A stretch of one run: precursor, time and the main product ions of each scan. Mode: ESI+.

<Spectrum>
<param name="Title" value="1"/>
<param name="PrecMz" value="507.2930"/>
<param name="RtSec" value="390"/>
<mz_array>507.2982 187.1492 122.0313 204.1399 83.0081 291.1292 505.2892 415.3613 306.9161 450.4955 200.9409 171.0662 337.2301 256.9140 373.1675</mz_array>
<intensity_array>100 15 14 11 10 10 9 9 8 8 7 7 7 7 6</intensity_array>
</Spectrum>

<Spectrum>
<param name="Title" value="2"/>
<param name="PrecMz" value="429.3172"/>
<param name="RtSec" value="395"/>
<mz_array>429.3171 158.9625 90.9755 226.9468 427.3010 107.0896 119.0811 108.9852 181.1288 160.9710 371.2745 300.9687 184.8862 427.1199 324.3277 261.1225 332.1180 426.4057 187.1202 311.2982 262.8643</mz_array>
<intensity_array>100 17 13 12 5 5 4 4 3 3 3 3 3 3 3 2 2 2 2 2 2</intensity_array>
</Spectrum>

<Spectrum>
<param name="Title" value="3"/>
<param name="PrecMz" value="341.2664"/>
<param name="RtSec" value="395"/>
<mz_array>341.2652 91.0598 95.0833 145.0243 136.1168 121.0977 339.1652 183.0961 83.0823</mz_array>
<intensity_array>100 13 10 10 9 9 8 8 5</intensity_array>
</Spectrum>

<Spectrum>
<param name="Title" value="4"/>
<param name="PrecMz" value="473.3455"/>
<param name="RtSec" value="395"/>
<mz_array>473.3455 200.9505 173.9414 470.3970 364.2433 158.9628 353.2671 142.0605 210.1900 304.9817 471.3159 98.9815 468.1551 232.9107 444.2651 201.0319</mz_array>
<intensity_array>100 14 5 5 4 4 4 4 3 3 3 3 3 3 3 2</intensity_array>
</Spectrum>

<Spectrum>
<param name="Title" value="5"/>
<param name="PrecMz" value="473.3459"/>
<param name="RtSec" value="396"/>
<mz_array>473.3457 305.1611 471.3261 139.1151 262.0898 150.0072 200.9466 171.1168 344.7928 178.8999 224.8790 332.1261 337.2309 471.3751 275.1005 347.2253</mz_array>
<intensity_array>100 9 8 7 7 6 5 5 5 4 4 4 4 4 3 3</intensity_array>
</Spectrum>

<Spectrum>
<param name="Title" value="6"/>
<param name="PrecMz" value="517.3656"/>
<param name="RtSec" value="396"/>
<mz_array>517.3694 264.9243 396.0184 486.2429 158.9513 514.5082 171.0938 515.3218 346.2484 140.0670 515.3720 419.1761 282.1392 429.2876 224.8784 216.9479 442.1698 90.9758</mz_array>
<intensity_array>100 13 13 12 11 11 10 9 9 8 8 8 8 8 7 7 7 6</intensity_array>
</Spectrum>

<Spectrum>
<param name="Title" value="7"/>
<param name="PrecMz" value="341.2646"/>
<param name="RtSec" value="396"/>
<mz_array>341.2670 109.0644 271.1088 95.0155 100.0755 216.9197 254.2854 302.1459 91.9788 195.1735 184.8900 297.1467</mz_array>
<intensity_array>100 15 10 10 9 9 9 8 7 7 7 6</intensity_array>
</Spectrum>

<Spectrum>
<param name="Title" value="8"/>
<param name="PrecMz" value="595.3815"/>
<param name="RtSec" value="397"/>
<mz_array>595.3834 200.9502 320.8594 236.1021 505.6659 534.4791 592.6306 593.3919 231.2275 347.7833 253.8745 479.2023 254.8700 505.3141 592.4171 322.7948 414.7718 346.7826 252.8783 226.9478 226.8777 559.1143 583.2559 264.1353 311.2972 374.8477 488.8339 591.4279 340.0495</mz_array>
<intensity_array>100 23 20 15 14 13 12 12 12 12 11 10 10 10 9 9 9 9 9 8 8 7 7 7 7 7 7 6 6</intensity_array>
</Spectrum>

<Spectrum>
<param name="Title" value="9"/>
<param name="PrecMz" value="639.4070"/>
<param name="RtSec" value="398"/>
<mz_array>639.4100 200.9501 368.9015 265.0811 578.3172 299.1279 244.8473 235.1236 156.0799 446.8997 284.2615 359.8368 637.3825 351.1953 617.4391 637.1210 515.2101 621.1552 418.3781 378.9268</mz_array>
<intensity_array>100 31 10 9 9 9 8 8 8 8 7 7 7 7 7 6 6 6 6 5</intensity_array>
</Spectrum>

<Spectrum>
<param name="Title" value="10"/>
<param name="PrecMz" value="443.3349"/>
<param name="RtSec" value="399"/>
<mz_array>443.3350 142.1224 353.2152 325.2759 356.1084 421.2509 341.8046 294.1908 383.2895 378.2405 128.9523 441.3092 244.8372 441.2845 364.9148</mz_array>
<intensity_array>100 12 10 10 8 7 7 6 6 6 6 6 6 5 4</intensity_array>
</Spectrum>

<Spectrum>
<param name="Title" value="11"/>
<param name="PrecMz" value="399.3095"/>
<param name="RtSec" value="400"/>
<mz_array>399.3077 153.0542 301.2868 397.2932 269.1301 116.0611 176.0287 287.1235 291.3050 182.8945 302.0470 221.1555 357.1504 393.4512</mz_array>
<intensity_array>100 9 9 8 7 6 6 6 6 5 5 5 5 4</intensity_array>
</Spectrum>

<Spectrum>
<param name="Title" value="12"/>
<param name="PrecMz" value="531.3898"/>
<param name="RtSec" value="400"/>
<mz_array>531.3843 90.9752 529.3733 226.9481 158.9570 471.3087 253.1286 184.8862 257.0420 200.9599 268.9373 375.2590 326.8326 449.2814 163.0731 515.2111 85.1002 128.9512 393.2094</mz_array>
<intensity_array>100 11 8 8 7 6 5 4 4 4 4 4 3 3 3 3 3 3 2</intensity_array>
</Spectrum>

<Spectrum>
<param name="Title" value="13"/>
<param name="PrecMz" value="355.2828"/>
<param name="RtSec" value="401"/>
<mz_array>355.2801 101.0422 96.9929 133.0691 119.0510 161.1000 150.0659 78.9827 262.8974 85.1024 117.0333 149.1276 107.0174 132.9877 297.2518 120.0469 134.0692 353.2101 116.0585 315.2724 97.0464</mz_array>
<intensity_array>100 32 18 15 12 10 9 8 8 7 7 7 6 5 5 5 5 4 4 4 4</intensity_array>
</Spectrum>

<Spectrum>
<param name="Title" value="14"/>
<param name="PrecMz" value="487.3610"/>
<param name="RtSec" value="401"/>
<mz_array>487.3586 283.2635 485.4768 284.2686 484.4690 311.2982 255.2371 216.8346 200.1928 283.0337 228.2328 229.2400 312.3029 158.9617 226.9530 261.0891 285.2626 274.2683 298.8656 246.2433 315.1904 485.3084 218.2161 485.3442 288.1567 428.3695 200.9459 329.2112 189.1636 396.2122 90.9760 218.9172 228.2011 175.0280 300.1647</mz_array>
<intensity_array>100 8 8 7 6 4 4 4 3 3 3 2 2 2 2 2 2 2 2 2 2 2 2 2 2 2 2 1 1 1 1 1 1 1 1</intensity_array>
</Spectrum>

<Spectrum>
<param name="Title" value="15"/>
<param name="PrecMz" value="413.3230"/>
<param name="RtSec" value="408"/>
<mz_array>413.3210 146.9997 371.1908 104.0528 311.3007 357.1415 411.3094 345.1611 371.2906 343.2189 145.0859 332.1460 373.2674 235.1597 184.8850 351.1976 411.1788</mz_array>
<intensity_array>100 11 11 10 10 9 8 8 8 7 7 7 7 6 6 6 5</intensity_array>
</Spectrum>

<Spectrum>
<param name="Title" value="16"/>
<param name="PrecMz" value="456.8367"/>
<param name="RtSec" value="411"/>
<mz_array>184.8887 252.8753 217.0832 164.9410 364.7993 184.8603 230.2493 455.3025 240.9786 322.9669 352.8112 206.9540 438.2065 206.9769 212.2025 419.1881 185.8890 343.2248 186.8894 411.0851 230.1038</mz_array>
<intensity_array>100 76 73 66 59 51 51 51 49 48 47 46 46 45 45 45 40 31 29 29 27</intensity_array>
</Spectrum>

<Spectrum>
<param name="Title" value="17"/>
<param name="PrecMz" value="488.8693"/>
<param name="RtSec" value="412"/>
<mz_array>487.3600 486.1130 487.1078 284.8078 80.9453 226.9565 162.9998 439.4043 317.1679 216.9652 357.1409 405.9865 350.2997 216.9247 285.0358 431.2552 453.5161 482.8114 271.1252 345.2336 128.9558 218.9134 238.9303 431.3120 486.1573 426.1006 179.0985 404.9712 184.8881 469.1243</mz_array>
<intensity_array>100 33 26 9 6 5 5 5 5 4 4 4 4 4 4 4 4 4 4 4 4 3 3 3 3 3 3 3 3 2</intensity_array>
</Spectrum>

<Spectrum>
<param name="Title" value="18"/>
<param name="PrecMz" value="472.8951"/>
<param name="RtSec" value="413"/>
<mz_array>471.3298 200.9502 449.2515 90.9753 245.1471 268.9609 334.2390 237.1093 185.8926 132.9863 333.2636 428.2393 470.2601 470.3535 305.2597 267.0915 284.8676 431.2754 244.1027 354.1828 381.0671 415.2460</mz_array>
<intensity_array>100 82 22 16 13 11 11 10 9 8 7 7 7 7 7 7 7 7 6 6 6 5</intensity_array>
</Spectrum>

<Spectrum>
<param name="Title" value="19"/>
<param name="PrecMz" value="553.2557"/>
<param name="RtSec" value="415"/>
<mz_array>553.2551 550.6257 419.1773 551.6309 302.8268 90.9782 128.9556 502.0195 89.0588 216.9195 91.0532 551.2693 278.0678 308.0734 298.3435 420.1867 283.2093 551.3917 538.5007 355.1867 80.9466</mz_array>
<intensity_array>100 28 14 13 11 7 6 6 6 5 5 5 4 4 4 4 4 4 3 3 3</intensity_array>
</Spectrum>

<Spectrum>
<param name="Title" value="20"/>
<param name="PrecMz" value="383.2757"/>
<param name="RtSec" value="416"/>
<mz_array>383.2743 244.0558 256.2236 222.1438 204.0803 311.1395 161.1300 233.1133 378.1953 130.9601 181.9223 381.2725 319.2607 381.3075</mz_array>
<intensity_array>100 13 11 9 8 8 8 7 6 6 5 5 5 5</intensity_array>
</Spectrum>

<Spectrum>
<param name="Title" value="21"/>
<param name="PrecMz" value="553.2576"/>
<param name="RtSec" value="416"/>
<mz_array>553.2557 550.6317 419.1885 551.6261 298.3474 485.2490 158.9660 191.0335 107.0813 211.0882 494.9350 366.2531 381.2311 128.9585 201.0856 80.9453 186.9079 420.1873 509.0125 304.8472 308.1742 548.2634 551.6700 152.0434 244.9624 485.1115 213.0384 479.2374 377.1971 494.7301 491.0421 551.3212 550.3610 551.3886 495.8893 497.3923</mz_array>
<intensity_array>100 44 18 13 10 8 8 8 7 7 7 6 6 5 5 5 5 5 5 5 5 5 5 5 5 5 4 4 4 3 3 3 3 3 3 3</intensity_array>
</Spectrum>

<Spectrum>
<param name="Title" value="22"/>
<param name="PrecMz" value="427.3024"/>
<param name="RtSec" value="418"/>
<mz_array>427.3036 90.9753 158.9629 425.2841 226.9505 167.1070 315.1245 184.8833 357.1463 291.1536 408.4852 120.9848 259.0881 171.0058 95.0853 197.1133 387.2308 83.0588 238.1149 409.3347 379.2394 167.0518</mz_array>
<intensity_array>100 95 84 65 53 16 15 14 13 10 9 9 8 8 8 7 7 6 6 6 6 5</intensity_array>
</Spectrum>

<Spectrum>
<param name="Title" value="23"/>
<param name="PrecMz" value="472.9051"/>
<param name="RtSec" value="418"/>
<mz_array>471.3332 200.9507 132.9655 90.9778 377.1974 118.0724 433.3091 471.1653 201.9548 216.9230 403.3180 198.9966 335.2142 416.3224 336.9249</mz_array>
<intensity_array>100 74 15 14 9 8 8 8 7 6 5 5 5 5 4</intensity_array>
</Spectrum>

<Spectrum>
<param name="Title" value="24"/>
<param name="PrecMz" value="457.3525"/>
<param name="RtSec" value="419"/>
<mz_array>457.3551 184.8865 313.1521 252.8736 320.8708 111.0412 413.2001 454.3618 455.2382 182.8943 238.9696 323.1582 455.2682 189.0462 322.9655 95.0799 250.8799 455.3233 340.2298</mz_array>
<intensity_array>100 20 10 10 10 9 8 8 7 7 7 7 7 6 6 5 5 5 4</intensity_array>
</Spectrum>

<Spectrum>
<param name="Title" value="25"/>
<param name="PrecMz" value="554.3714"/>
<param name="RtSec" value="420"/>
<mz_array>554.3720 551.6404 226.9473 552.6402 158.9695 218.9194 209.0812 197.0813 204.1213 216.9294 238.9301 200.9494 509.3192 353.9278 147.0651 283.2595 312.2472 302.8101 90.9753 128.9519 451.1743 252.9284 418.9837 453.2235 425.2012 221.1502 302.9099 336.9678 359.2203 552.2831 80.9456 297.9310 348.8541 488.8810 520.2422 234.1714</mz_array>
<intensity_array>100 30 27 12 9 9 8 8 8 8 8 8 8 7 7 7 7 6 6 6 6 6 6 6 6 5 5 5 5 5 5 5 5 5 4 4</intensity_array>
</Spectrum>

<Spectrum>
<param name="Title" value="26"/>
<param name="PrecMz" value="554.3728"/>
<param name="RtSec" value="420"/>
<mz_array>554.3733 283.2636 216.9181 80.9467 200.9504 83.0585 226.9515 421.2478 552.3492 284.2930 158.9620 82.9477 320.9539 357.1400 415.9817 215.0095 427.1770 238.9249 367.1348 169.0351 172.0030 551.4589 405.1747 354.8418 483.3878 89.0563 312.3020 355.0595 530.2557 281.0857 311.2964 426.3469 240.2316 254.9646 275.8907 352.7895</mz_array>
<intensity_array>100 27 19 17 16 16 13 12 12 11 10 9 9 8 8 8 8 8 8 7 7 7 7 6 6 6 6 6 6 6 6 6 6 6 6 6</intensity_array>
</Spectrum>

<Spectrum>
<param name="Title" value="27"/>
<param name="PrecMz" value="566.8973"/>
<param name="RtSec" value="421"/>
<mz_array>226.9529 158.9665 90.9764 284.2957 226.8792 128.9566 564.6141 563.3982 160.9713 244.8920 179.1018 398.2077 319.2653 292.2356 328.3462 360.8553 563.3587 92.9792 499.1216 564.5366 228.9523 522.1534 298.3459 164.0785 132.9877 185.8910 149.0924 157.1229 291.1390 375.1591 563.5571 227.9577 406.0734 496.3362 497.3100 564.4027</mz_array>
<intensity_array>100 76 58 20 12 10 9 9 7 7 7 7 7 6 6 6 6 6 6 6 6 5 5 5 5 5 5 5 5 5 5 4 4 4 4 4</intensity_array>
</Spectrum>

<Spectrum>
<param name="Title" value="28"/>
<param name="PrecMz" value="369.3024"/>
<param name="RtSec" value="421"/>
<mz_array>369.3007 163.1532 184.8879 167.0310 316.0374 323.1726 323.1139 327.2490 163.0117 209.0887 202.8895 185.8917 293.1411 332.1845</mz_array>
<intensity_array>100 14 12 10 9 9 9 9 9 8 8 6 5 5</intensity_array>
</Spectrum>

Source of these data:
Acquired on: maXis
This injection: method: polar C18 reverse phase, positive ESI, maXis Q-ToF; run type: blank
Title: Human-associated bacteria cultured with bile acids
